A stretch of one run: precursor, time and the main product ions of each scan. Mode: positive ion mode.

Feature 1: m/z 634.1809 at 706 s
158.9694|6.4
226.9567|24.8
438.2845|4.4
496.3302|4.9
630.6753|5.6
630.9290|7.0
631.1837|6.7
631.4082|10.0
632.4088|7.0
634.1789|100.0

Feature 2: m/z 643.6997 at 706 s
438.2903|60.0
447.2948|49.3
467.3109|53.1
489.3273|48.9
496.3401|58.7
640.4202|76.9
640.9127|100.0
641.4294|82.5
641.6835|53.5
641.9366|50.4

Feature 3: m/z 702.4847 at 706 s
117.0963|79.2
226.9564|100.0
380.2523|53.0
409.2712|69.8
438.2913|55.7
447.2941|51.1
621.4192|52.4
699.9711|77.1
700.2217|75.1
700.4759|73.8

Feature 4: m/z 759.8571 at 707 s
117.0942|4.6
409.2697|4.4
431.2841|5.3
433.2812|4.5
438.2912|4.8
460.3065|5.0
467.3128|4.7
740.1764|4.7
740.5068|5.2
759.8593|100.0

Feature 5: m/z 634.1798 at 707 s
117.0949|3.8
133.0913|3.9
158.9689|6.8
226.9554|20.7
409.2697|4.7
438.2904|3.8
467.3126|3.7
630.9290|4.5
631.4061|7.6
634.1793|100.0

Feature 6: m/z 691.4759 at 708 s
117.0950|37.8
133.0897|28.0
438.2930|36.5
496.3351|26.7
688.9626|52.3
689.2108|85.6
689.4581|100.0
689.7201|58.6
689.9617|41.4
691.4695|34.0

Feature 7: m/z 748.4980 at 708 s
725.5020|21.0
725.8348|21.0
726.1689|14.7
726.5040|8.4
744.8487|61.6
745.1827|100.0
745.5172|71.7
745.8515|35.5
746.1863|16.3
746.5193|5.3

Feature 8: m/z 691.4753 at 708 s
117.0958|41.8
438.2887|39.5
447.2874|29.9
496.3290|38.1
505.3350|29.8
688.9600|58.8
689.2128|99.6
689.4565|100.0
689.7111|52.5
691.4699|38.9

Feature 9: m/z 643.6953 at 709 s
380.2492|57.7
409.2734|39.7
438.2923|41.8
454.2849|47.2
467.3088|53.8
496.3324|72.9
640.4061|68.4
640.9128|100.0
641.4246|49.0
641.9370|46.5

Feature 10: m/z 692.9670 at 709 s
117.0960|7.9
380.2499|7.0
381.2387|7.0
447.2899|6.1
461.2928|6.7
497.3210|6.6
525.3531|10.7
689.4606|10.8
689.7115|10.3
692.9658|100.0

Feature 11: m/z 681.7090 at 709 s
117.0950|7.7
417.2675|6.7
504.3311|6.8
533.3513|6.8
678.2054|22.9
678.4578|19.6
678.7068|16.1
678.9581|8.4
679.4510|6.3
681.7084|100.0

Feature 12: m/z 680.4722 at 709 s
417.2674|11.8
446.2856|13.5
511.3380|11.9
533.3477|12.8
677.4138|45.8
677.9539|44.7
678.2041|100.0
678.4576|77.2
678.7047|39.3
678.9494|23.4

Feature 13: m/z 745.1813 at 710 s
409.2689|7.6
438.2907|9.3
467.3119|9.0
496.3317|7.9
679.4606|6.3
725.4990|11.2
725.8334|13.0
726.1685|6.6
737.5039|7.6
745.1822|100.0

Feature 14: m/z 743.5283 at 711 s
438.2915|17.9
447.2958|19.4
467.3113|19.2
725.4992|20.3
725.8342|23.3
737.5012|20.1
740.1763|60.4
740.5099|100.0
740.8446|55.4
741.1795|35.1

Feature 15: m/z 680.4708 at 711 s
117.0937|23.6
446.2845|16.9
475.3115|18.9
677.4098|63.0
677.9551|56.9
678.2026|100.0
678.4550|81.1
678.7059|40.5
678.9600|28.5
680.4611|21.8

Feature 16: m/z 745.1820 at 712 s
409.2695|7.6
438.2915|7.3
447.2953|6.3
467.3116|8.2
496.3322|8.6
525.3542|6.2
725.4999|6.7
725.8366|7.9
737.5032|7.1
745.1821|100.0

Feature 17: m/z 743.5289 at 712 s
409.2700|29.2
438.2898|35.9
447.2944|26.4
467.3127|33.7
496.3326|31.6
737.5034|31.8
740.1757|57.0
740.5102|100.0
740.8443|56.1
741.1807|28.7

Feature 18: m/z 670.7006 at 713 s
504.3289|4.7
511.3389|5.4
598.4005|4.9
656.1903|5.4
656.4454|6.0
667.1992|21.4
667.4490|27.6
667.6982|13.8
667.9503|7.5
670.7032|100.0

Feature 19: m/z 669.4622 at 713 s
226.9549|20.6
665.9582|38.1
666.2064|39.9
666.4609|58.3
666.7028|28.8
666.9495|85.8
667.1993|100.0
667.4490|93.7
667.7001|55.3
667.9482|28.9

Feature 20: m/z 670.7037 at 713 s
117.0950|5.2
475.3034|5.8
496.3366|5.5
504.3260|4.6
526.3448|5.4
540.3580|4.8
667.2001|26.9
667.4490|24.3
667.7016|14.9
670.7013|100.0

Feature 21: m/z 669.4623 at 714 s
226.9560|25.9
665.9612|35.6
666.2077|43.9
666.4591|50.0
666.7084|32.9
666.9468|72.1
667.1974|100.0
667.4477|98.0
667.6997|41.5
667.9526|27.3

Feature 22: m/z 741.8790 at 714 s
380.2505|55.1
409.2707|64.1
438.2901|80.6
447.2950|65.2
467.3123|79.1
496.3312|73.1
525.3520|56.7
679.4617|63.5
737.5026|60.9
740.1758|100.0

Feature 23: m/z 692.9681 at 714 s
117.0946|8.4
175.1351|9.1
438.2928|9.4
447.2928|9.6
467.3132|8.9
496.3329|11.9
525.3542|11.8
681.4555|9.2
689.4534|8.4
692.9669|100.0

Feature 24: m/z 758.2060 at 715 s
117.0952|91.9
409.2700|86.9
431.2812|79.4
438.2925|97.0
447.2942|88.6
460.3032|88.9
467.3119|95.2
489.3234|83.3
525.3529|78.8
737.5018|100.0

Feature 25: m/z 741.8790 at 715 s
409.2691|86.8
438.2906|100.0
447.2952|71.4
467.3109|92.8
496.3317|76.7
525.3529|58.8
621.4209|59.7
679.4618|64.1
737.5021|65.8
740.1769|69.7

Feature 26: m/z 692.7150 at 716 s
117.0954|8.2
380.2468|8.4
438.2899|9.4
467.3167|7.5
467.8121|8.6
496.3323|8.7
496.8368|8.0
525.3510|11.8
583.3951|8.9
692.7172|100.0

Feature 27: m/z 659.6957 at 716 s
409.2691|4.7
453.2949|4.2
468.3020|4.0
511.3373|4.7
655.9432|4.8
656.1912|28.0
656.4437|28.0
656.6932|13.7
656.9493|5.9
659.6946|100.0

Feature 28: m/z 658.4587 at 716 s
117.0952|9.3
460.2987|9.4
496.3302|11.2
525.3541|10.2
655.4357|9.6
655.9429|66.0
656.1919|100.0
656.4403|78.3
656.6923|45.6
656.9408|23.6

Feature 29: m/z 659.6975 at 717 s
117.0944|5.8
409.2752|5.6
655.9379|4.9
656.1902|23.6
656.4449|22.1
656.6913|14.8
656.9454|9.5
657.1981|5.2
657.4338|5.1
659.6960|100.0

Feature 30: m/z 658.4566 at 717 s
117.0950|11.3
389.2539|10.0
438.2918|11.8
505.3360|9.5
562.3669|10.8
655.9379|61.9
656.1899|100.0
656.4433|84.2
656.6924|44.7
656.9414|28.3

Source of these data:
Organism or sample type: Mus musculus
Mass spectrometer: impact
Sample: extract: 50% methanol; latitude and longitude as deposited: 32.84 N, 117.26 W; method: LC-MS C18 positive ESI, maXis Impact; infection phase: post; treatment: Trypanosoma cruzi infection (CL+Luc); health: Chagas disease (infected); time: day 10 post-infection; material: feces
